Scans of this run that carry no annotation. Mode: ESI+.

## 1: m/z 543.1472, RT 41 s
    543.154 (27)
    348.071 (72)
    305.180 (94)
    305.014 (26)
    304.175 (72)
    283.070 (999)
    279.085 (36)
    275.102 (28)
    261.090 (48)
    240.110 (35)
    239.106 (340)
    137.066 (25)
    136.062 (330)

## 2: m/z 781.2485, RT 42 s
    538.813 (27)
    477.210 (21)
    348.070 (71)
    330.073 (20)
    283.070 (294)
    279.059 (26)
    277.062 (75)
    262.091 (42)
    261.089 (343)
    241.102 (51)
    240.109 (76)
    239.106 (999)
    215.260 (20)
    136.062 (203)

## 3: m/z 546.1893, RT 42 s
    308.091 (371)
    239.106 (999)
    233.059 (106)
    179.049 (413)
    162.022 (273)
    144.011 (46)
    131.118 (35)
    130.050 (49)
    116.016 (33)
    84.045 (31)
    76.022 (201)

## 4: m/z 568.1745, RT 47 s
    330.073 (916)
    313.047 (42)
    312.064 (45)
    285.050 (26)
    283.070 (37)
    261.088 (999)
    201.031 (103)

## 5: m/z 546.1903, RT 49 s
    308.091 (383)
    239.106 (999)
    233.059 (101)
    179.049 (396)
    162.022 (251)
    144.011 (41)
    131.118 (33)
    130.050 (43)
    116.017 (34)
    84.045 (29)
    76.022 (191)

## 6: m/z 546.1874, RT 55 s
    308.091 (396)
    283.070 (23)
    239.106 (999)
    233.059 (143)
    179.049 (407)
    162.022 (256)
    144.011 (55)
    131.118 (39)
    130.050 (54)
    116.017 (27)
    84.045 (29)
    76.022 (194)

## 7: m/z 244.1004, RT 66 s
    226.182 (33)
    203.053 (433)
    169.087 (37)
    168.826 (25)
    167.022 (28)
    166.087 (724)
    166.006 (37)
    141.048 (27)
    131.049 (31)
    120.081 (999)
    103.055 (28)
    85.939 (27)
    66.986 (24)

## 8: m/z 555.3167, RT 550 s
    538.283 (166)
    520.271 (99)
    502.263 (61)
    484.250 (133)
    480.929 (25)
    448.035 (27)
    413.267 (152)
    395.256 (139)
    328.720 (27)
    249.187 (31)
    148.004 (999)

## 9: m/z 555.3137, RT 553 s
    538.280 (194)
    520.272 (142)
    502.261 (92)
    484.251 (127)
    413.267 (201)
    395.256 (177)
    386.276 (23)
    359.234 (34)
    337.257 (26)
    148.004 (999)

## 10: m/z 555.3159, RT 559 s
    538.282 (191)
    520.267 (92)
    502.261 (90)
    484.250 (105)
    430.684 (23)
    413.266 (221)
    395.256 (188)
    359.235 (43)
    354.233 (23)
    325.820 (22)
    148.004 (999)

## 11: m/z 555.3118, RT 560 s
    538.282 (254)
    520.268 (90)
    502.260 (118)
    484.251 (103)
    413.265 (261)
    407.393 (31)
    395.256 (236)
    359.235 (46)
    149.940 (34)
    148.004 (999)

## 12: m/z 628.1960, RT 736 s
    445.122 (25)
    429.090 (68)
    373.081 (53)
    371.102 (320)
    359.029 (167)
    355.070 (999)
    341.018 (35)
    303.022 (29)
    299.062 (413)
    297.083 (94)
    285.010 (621)
    283.031 (22)
    281.052 (108)
    268.978 (91)
    266.999 (32)
    227.023 (43)
    225.043 (310)
    223.064 (596)
    167.056 (125)
    149.045 (110)
    114.074 (56)
    91.058 (570)
    75.026 (25)
    73.047 (649)

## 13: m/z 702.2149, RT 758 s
    513.316 (29)
    445.122 (60)
    429.090 (212)
    373.081 (34)
    371.102 (331)
    359.029 (469)
    355.070 (999)
    355.027 (48)
    343.000 (41)
    341.018 (108)
    299.062 (607)
    297.081 (121)
    285.010 (618)
    283.031 (35)
    281.051 (158)
    268.979 (106)
    227.022 (79)
    226.951 (172)
    225.043 (290)
    223.064 (565)
    167.056 (194)
    158.964 (74)
    149.045 (217)
    114.073 (66)
    93.037 (38)
    91.058 (740)
    90.977 (70)
    73.047 (763)

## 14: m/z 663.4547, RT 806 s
    614.673 (71)
    607.394 (203)
    551.330 (470)
    495.266 (999)
    439.204 (653)
    383.141 (693)
    327.079 (301)
    290.871 (55)
    236.730 (61)
    57.070 (513)

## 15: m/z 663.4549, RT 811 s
    642.145 (83)
    607.391 (127)
    551.330 (351)
    495.267 (999)
    439.204 (648)
    417.918 (71)
    383.141 (689)
    347.803 (67)
    327.078 (404)
    214.853 (61)
    171.950 (70)
    57.070 (387)

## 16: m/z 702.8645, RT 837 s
    430.916 (20)
    362.927 (120)
    294.939 (41)
    226.952 (999)
    158.964 (611)
    90.977 (488)

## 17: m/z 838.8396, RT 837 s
    430.915 (83)
    362.928 (126)
    294.940 (31)
    226.952 (999)
    158.964 (543)
    90.977 (491)

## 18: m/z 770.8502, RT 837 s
    430.915 (36)
    362.926 (129)
    294.940 (41)
    226.952 (999)
    158.964 (580)
    90.977 (492)

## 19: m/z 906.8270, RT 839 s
    430.914 (58)
    362.926 (129)
    294.941 (23)
    226.952 (999)
    158.964 (513)
    90.977 (395)

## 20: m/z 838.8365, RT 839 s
    430.914 (82)
    362.927 (152)
    294.940 (29)
    283.069 (20)
    226.952 (999)
    158.964 (492)
    90.977 (380)

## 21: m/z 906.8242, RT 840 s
    430.913 (83)
    362.924 (151)
    283.071 (33)
    226.974 (50)
    226.952 (999)
    158.964 (395)
    90.977 (428)

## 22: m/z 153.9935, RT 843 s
    142.973 (83)
    141.978 (26)
    140.976 (35)
    137.968 (110)
    136.971 (32)
    135.970 (69)
    130.977 (28)
    120.965 (24)
    119.957 (207)
    118.960 (47)
    117.960 (136)
    113.017 (353)
    112.967 (270)
    112.018 (132)
    110.017 (66)
    102.011 (28)
    101.011 (999)
    99.006 (155)
    98.007 (70)
    92.006 (178)
    90.001 (727)
    89.002 (311)
    80.996 (82)
    79.997 (48)
    71.941 (170)
    68.943 (21)

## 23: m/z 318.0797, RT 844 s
    318.080 (54)
    295.064 (511)
    294.911 (55)
    277.053 (999)
    276.898 (37)
    271.894 (51)
    253.877 (25)
    252.900 (20)
    246.889 (33)
    241.882 (30)
    240.875 (20)
    235.961 (24)
    230.957 (51)
    212.946 (119)
    211.871 (25)
    90.977 (29)
    84.960 (52)

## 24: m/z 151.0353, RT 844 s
    151.035 (94)
    146.030 (56)
    141.984 (79)
    131.974 (87)
    130.977 (23)
    128.019 (999)
    127.972 (21)
    123.041 (39)
    118.967 (47)
    118.035 (45)
    113.964 (425)
    112.967 (378)
    110.020 (117)
    110.009 (445)
    105.003 (121)
    100.024 (425)
    99.014 (39)
    98.014 (503)
    96.009 (21)
    89.008 (229)
    87.004 (574)
    86.993 (156)
    82.014 (235)
    78.014 (98)
    77.999 (220)
    68.983 (90)
    68.943 (56)

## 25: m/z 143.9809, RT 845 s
    120.965 (85)
    102.954 (22)
    102.034 (32)
    91.028 (177)
    88.023 (141)
    82.023 (98)
    80.016 (84)
    79.018 (999)
    71.011 (63)
    70.013 (817)
    61.008 (122)
    56.965 (139)

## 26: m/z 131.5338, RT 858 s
    116.972 (35)
    115.964 (322)
    114.966 (23)
    113.964 (83)
    111.020 (75)
    99.014 (25)
    97.010 (206)
    88.004 (999)
    87.004 (61)
    79.018 (46)
    78.999 (104)
    77.999 (24)

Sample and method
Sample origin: Mus musculus
Mass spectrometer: Q Exactive
Preparation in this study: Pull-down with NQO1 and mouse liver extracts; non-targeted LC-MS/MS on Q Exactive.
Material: liver extract
Dataset: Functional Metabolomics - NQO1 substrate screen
